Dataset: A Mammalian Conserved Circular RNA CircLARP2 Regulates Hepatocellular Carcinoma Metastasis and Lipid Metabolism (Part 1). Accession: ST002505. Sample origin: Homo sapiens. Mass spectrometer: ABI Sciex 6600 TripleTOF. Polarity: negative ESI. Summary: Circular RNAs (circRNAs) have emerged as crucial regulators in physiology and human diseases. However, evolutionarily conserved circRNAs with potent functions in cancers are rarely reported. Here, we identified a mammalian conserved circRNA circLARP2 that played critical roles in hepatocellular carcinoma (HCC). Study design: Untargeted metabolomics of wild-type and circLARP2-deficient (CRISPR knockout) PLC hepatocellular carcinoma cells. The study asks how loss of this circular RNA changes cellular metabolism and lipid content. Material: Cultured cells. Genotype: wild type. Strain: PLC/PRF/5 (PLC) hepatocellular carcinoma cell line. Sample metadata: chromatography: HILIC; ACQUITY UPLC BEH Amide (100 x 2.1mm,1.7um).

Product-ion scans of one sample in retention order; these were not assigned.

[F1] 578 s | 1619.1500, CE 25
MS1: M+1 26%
1. 253.2181 ... 220
2. 255.2334 ... 393
3. 279.2343 ... 1000
4. 280.2375 ... 261
5. 281.2494 ... 474
6. 283.2446 ... 301
7. 301.9027 ... 162
8. 327.2339 ... 999
9. 328.2379 ... 262
10. 742.5472 ... 561
11. 743.5444 ... 611
12. 800.5586 ... 554
13. 801.5698 ... 569
14. 861.5531 ... 372

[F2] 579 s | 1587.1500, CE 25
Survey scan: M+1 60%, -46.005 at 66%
1. 133.0523 ... 39
2. 253.2193 ... 154
3. 254.2225 ... 42
4. 255.2342 ... 153
5. 279.2339 ... 1000
6. 279.2676 ... 58
7. 280.2369 ... 251
8. 281.2496 ... 362
9. 282.2519 ... 75
10. 307.2645 ... 43
11. 742.5426 ... 275
12. 743.5450 ... 208
13. 768.5572 ... 292
14. 769.5631 ... 205

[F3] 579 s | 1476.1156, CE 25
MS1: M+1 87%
1. 168.2096 ... 110
2. 172.1450 ... 134
3. 253.2182 ... 896
4. 255.2332 ... 322
5. 301.9480 ... 202
6. 330.8980 ... 113
7. 500.5010 ... 116
8. 536.5060 ... 125
9. 698.5612 ... 318
10. 716.5270 ... 1000
11. 870.9514 ... 137
12. 1002.0353 ... 152
13. 1248.4937 ... 141

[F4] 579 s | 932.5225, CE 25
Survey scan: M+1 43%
1. 146.9603 ... 342
2. 174.9559 ... 1000
3. 187.9976 ... 58
4. 397.3521 ... 64
5. 398.0336 ... 61
6. 665.9177 ... 78

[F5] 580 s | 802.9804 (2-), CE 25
1. 168.0433 ... 33
2. 224.0704 ... 19
3. 253.2181 ... 324
4. 254.2227 ... 24
5. 255.2337 ... 349
6. 256.2381 ... 33
7. 279.2340 ... 1000
8. 280.2371 ... 103
9. 281.2498 ... 322
10. 282.2532 ... 37
11. 478.2959 ... 15
12. 480.3115 ... 56
13. 742.5429 ... 826
14. 743.5460 ... 341

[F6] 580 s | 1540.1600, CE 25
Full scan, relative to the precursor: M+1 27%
1. 117.7891 ... 87
2. 127.1347 ... 75
3. 168.0429 ... 148
4. 253.2181 ... 82
5. 327.2384 ... 116
6. 689.5637 ... 1000
7. 690.5682 ... 924

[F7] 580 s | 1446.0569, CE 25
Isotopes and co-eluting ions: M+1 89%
1. 78.9580 ... 23
2. 140.0117 ... 20
3. 186.0218 ... 14
4. 227.2019 ... 128
5. 253.2182 ... 1000
6. 255.2340 ... 313
7. 281.2497 ... 171
8. 301.2192 ... 59
9. 452.2810 ... 58
10. 539.6567 ... 18
11. 688.4952 ... 484
12. 746.5181 ... 41

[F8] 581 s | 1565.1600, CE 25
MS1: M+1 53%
1. 76.0315 ... 39
2. 78.9583 ... 45
3. 92.9920 ... 45
4. 105.2802 ... 50
5. 112.2919 ... 51
6. 149.5921 ... 49
7. 168.0432 ... 79
8. 206.3454 ... 48
9. 217.8379 ... 45
10. 327.2368 ... 98
11. 364.6243 ... 47
12. 689.5629 ... 1000
13. 689.6921 ... 68
14. 800.5643 ... 103

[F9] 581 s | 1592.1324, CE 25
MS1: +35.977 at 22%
1. 253.2172 ... 456
2. 255.2338 ... 448
3. 279.2342 ... 847
4. 281.2507 ... 402
5. 283.2458 ... 319
6. 327.2343 ... 994
7. 464.3171 ... 215
8. 716.5289 ... 172
9. 742.5435 ... 989
10. 774.5459 ... 1000
11. 779.4075 ... 97
12. 800.5693 ... 275
13. 968.1887 ... 118
14. 1436.7617 ... 103

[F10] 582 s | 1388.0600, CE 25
1. 140.0105 ... 27
2. 144.0219 ... 18
3. 149.0982 ... 19
4. 196.0381 ... 25
5. 213.9710 ... 64
6. 227.2020 ... 56
7. 253.2181 ... 1000
8. 255.2342 ... 343
9. 281.2489 ... 137
10. 301.9405 ... 34
11. 361.6746 ... 25
12. 452.2792 ... 48
13. 523.0944 ... 24
14. 688.4951 ... 588

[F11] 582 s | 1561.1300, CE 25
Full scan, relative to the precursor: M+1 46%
1. 253.2181 ... 421
2. 254.2221 ... 110
3. 255.2338 ... 352
4. 256.2372 ... 83
5. 279.2340 ... 1000
6. 280.2379 ... 255
7. 281.2493 ... 415
8. 282.2529 ... 86
9. 716.5267 ... 61
10. 717.5297 ... 62
11. 742.5424 ... 583
12. 743.5461 ... 590
13. 768.5618 ... 71
14. 769.5618 ... 58

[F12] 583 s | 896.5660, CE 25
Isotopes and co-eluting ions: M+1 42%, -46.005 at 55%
1. 112.9849 ... 1000
2. 207.1104 ... 24
3. 210.8870 ... 26
4. 325.9073 ... 25
5. 896.5771 ... 39

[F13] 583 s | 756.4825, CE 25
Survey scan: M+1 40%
1. 140.0114 ... 37
2. 196.0378 ... 15
3. 217.1690 ... 15
4. 227.2024 ... 51
5. 253.2181 ... 1000
6. 255.2337 ... 319
7. 255.2624 ... 25
8. 281.2489 ... 100
9. 291.2331 ... 15
10. 292.2385 ... 26
11. 293.2411 ... 19
12. 395.9322 ... 16
13. 452.2799 ... 48
14. 688.4943 ... 344

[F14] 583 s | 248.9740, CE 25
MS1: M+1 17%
1. 85.9889 ... 6
2. 248.9740 ... 1000

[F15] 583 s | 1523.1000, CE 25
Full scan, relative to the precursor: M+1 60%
1. 140.0123 ... 49
2. 253.2182 ... 121
3. 255.2342 ... 431
4. 256.2374 ... 116
5. 259.2435 ... 49
6. 281.2503 ... 41
7. 301.8983 ... 53
8. 303.2341 ... 1000
9. 304.2376 ... 257
10. 381.3249 ... 34
11. 452.2814 ... 71
12. 595.0798 ... 33
13. 738.5125 ... 294
14. 739.5165 ... 297

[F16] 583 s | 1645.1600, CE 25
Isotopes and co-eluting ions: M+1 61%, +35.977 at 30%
1. 241.0125 ... 194
2. 279.2331 ... 680
3. 280.2359 ... 157
4. 281.2495 ... 415
5. 283.2397 ... 109
6. 327.2340 ... 434
7. 328.2407 ... 131
8. 768.5533 ... 385
9. 769.5647 ... 273
10. 800.5649 ... 354
11. 801.5612 ... 295
12. 861.5522 ... 1000
13. 887.5728 ... 156
14. 1266.7213 ... 117

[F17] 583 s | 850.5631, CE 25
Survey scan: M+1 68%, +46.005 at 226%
1. 78.9582 ... 323
2. 152.9954 ... 524
3. 255.2340 ... 893
4. 283.2698 ... 251
5. 301.9005 ... 305
6. 327.2349 ... 1000
7. 329.2491 ... 696
8. 419.2574 ... 441
9. 616.0450 ... 194
10. 749.5139 ... 275
11. 790.5565 ... 682
12. 850.5561 ... 879

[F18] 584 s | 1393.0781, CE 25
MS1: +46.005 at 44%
1. 102.9210 ... 46
2. 253.2177 ... 1000
3. 255.2335 ... 330
4. 301.9017 ... 84
5. 390.9292 ... 51
6. 409.9199 ... 54
7. 609.9807 ... 54
8. 649.7057 ... 54
9. 688.4980 ... 495

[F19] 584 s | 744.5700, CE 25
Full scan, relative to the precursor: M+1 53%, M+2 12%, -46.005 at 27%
1. 89.0236 ... 599
2. 101.0236 ... 423
3. 113.0238 ... 256
4. 119.0344 ... 385
5. 253.2184 ... 202
6. 254.2221 ... 195
7. 255.2335 ... 360
8. 256.2374 ... 221
9. 279.2340 ... 496
10. 280.2369 ... 641
11. 281.2438 ... 353
12. 282.2537 ... 173
13. 536.5075 ... 1000
14. 698.5607 ... 966

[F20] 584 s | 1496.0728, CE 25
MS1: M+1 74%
1. 78.9582 ... 19
2. 114.0500 ... 15
3. 140.0113 ... 32
4. 196.0390 ... 24
5. 220.1740 ... 16
6. 232.9143 ... 14
7. 253.2189 ... 49
8. 255.2337 ... 395
9. 256.2374 ... 14
10. 259.2444 ... 62
11. 303.2339 ... 1000
12. 452.2805 ... 88
13. 492.2644 ... 16
14. 738.5107 ... 429

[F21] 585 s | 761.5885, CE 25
1. 78.9582 ... 131
2. 152.9955 ... 187
3. 168.0429 ... 195
4. 251.2023 ... 170
5. 252.2058 ... 93
6. 253.2181 ... 86
7. 255.2339 ... 127
8. 256.2377 ... 75
9. 281.2495 ... 98
10. 283.2656 ... 103
11. 284.2684 ... 84
12. 391.2282 ... 73
13. 674.4869 ... 219
14. 701.5616 ... 1000

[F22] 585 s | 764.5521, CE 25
1. 140.0115 ... 92
2. 196.0378 ... 66
3. 227.2022 ... 45
4. 241.2179 ... 902
5. 255.2338 ... 963
6. 259.2430 ... 64
7. 269.2487 ... 38
8. 281.2498 ... 430
9. 285.2602 ... 62
10. 303.2341 ... 1000
11. 329.2499 ... 953
12. 452.2801 ... 70
13. 478.2960 ... 79
14. 704.5263 ... 370

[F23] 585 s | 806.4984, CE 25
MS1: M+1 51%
1. 140.0118 ... 27
2. 196.0378 ... 28
3. 255.2337 ... 562
4. 259.2448 ... 83
5. 271.2285 ... 64
6. 279.2339 ... 44
7. 280.2372 ... 48
8. 281.2492 ... 193
9. 282.2468 ... 20
10. 303.2341 ... 1000
11. 452.2811 ... 77
12. 492.3492 ... 32
13. 738.5115 ... 327
14. 746.5712 ... 230

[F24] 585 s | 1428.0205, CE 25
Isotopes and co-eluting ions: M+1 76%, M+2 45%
1. 92.9852 ... 18
2. 140.0112 ... 43
3. 196.0381 ... 27
4. 204.0537 ... 19
5. 253.2177 ... 469
6. 255.2339 ... 578
7. 259.2441 ... 83
8. 269.1805 ... 20
9. 281.2502 ... 33
10. 303.2341 ... 1000
11. 452.2823 ... 117
12. 688.4948 ... 177
13. 738.5111 ... 439

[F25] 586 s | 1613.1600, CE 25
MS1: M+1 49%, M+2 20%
1. 217.8691 ... 58
2. 279.2338 ... 1000
3. 280.2361 ... 248
4. 281.2498 ... 670
5. 282.2527 ... 181
6. 301.8951 ... 54
7. 306.2058 ... 45
8. 697.9525 ... 48
9. 768.5597 ... 514
10. 769.5613 ... 600
11. 828.4059 ... 49
12. 1203.3213 ... 52

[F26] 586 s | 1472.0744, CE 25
1. 78.9581 ... 17
2. 140.0108 ... 22
3. 227.2015 ... 13
4. 253.2182 ... 1000
5. 255.2340 ... 242
6. 281.2494 ... 224
7. 301.9062 ... 20
8. 303.2344 ... 50
9. 304.2374 ... 33
10. 452.2809 ... 30
11. 688.4945 ... 264
12. 714.5108 ... 186
13. 738.5189 ... 15
14. 739.5009 ... 14

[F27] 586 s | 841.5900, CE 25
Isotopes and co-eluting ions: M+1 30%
1. 149.8060 ... 80
2. 269.2491 ... 256
3. 270.2530 ... 131
4. 281.2502 ... 389
5. 282.2526 ... 250
6. 291.2347 ... 730
7. 292.2360 ... 394
8. 301.9008 ... 149
9. 303.2342 ... 1000
10. 304.2370 ... 738
11. 305.2493 ... 141
12. 357.2791 ... 138
13. 358.2844 ... 162
14. 781.5634 ... 742

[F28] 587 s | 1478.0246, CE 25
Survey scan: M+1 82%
1. 78.9582 ... 63
2. 109.0274 ... 31
3. 196.0400 ... 38
4. 253.2174 ... 76
5. 255.2336 ... 387
6. 259.2442 ... 79
7. 303.2338 ... 1000
8. 452.2811 ... 90
9. 681.3582 ... 39
10. 738.5114 ... 393
11. 1341.2179 ... 43

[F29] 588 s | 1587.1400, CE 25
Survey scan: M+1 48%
1. 112.9847 ... 116
2. 253.2174 ... 112
3. 255.2330 ... 216
4. 258.1983 ... 75
5. 279.2337 ... 1000
6. 280.2382 ... 210
7. 281.2494 ... 577
8. 282.2539 ... 105
9. 301.9529 ... 112
10. 588.0715 ... 78
11. 742.5372 ... 292
12. 743.5505 ... 320
13. 768.5585 ... 418
14. 769.5630 ... 233

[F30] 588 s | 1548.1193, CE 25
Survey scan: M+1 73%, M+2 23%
1. 140.0118 ... 88
2. 241.2185 ... 230
3. 253.2178 ... 364
4. 255.2333 ... 441
5. 259.2457 ... 90
6. 279.2344 ... 333
7. 281.2493 ... 837
8. 303.2347 ... 1000
9. 329.2491 ... 393
10. 478.2992 ... 76
11. 704.5295 ... 121
12. 730.5479 ... 109
13. 764.5266 ... 580
14. 768.5554 ... 231
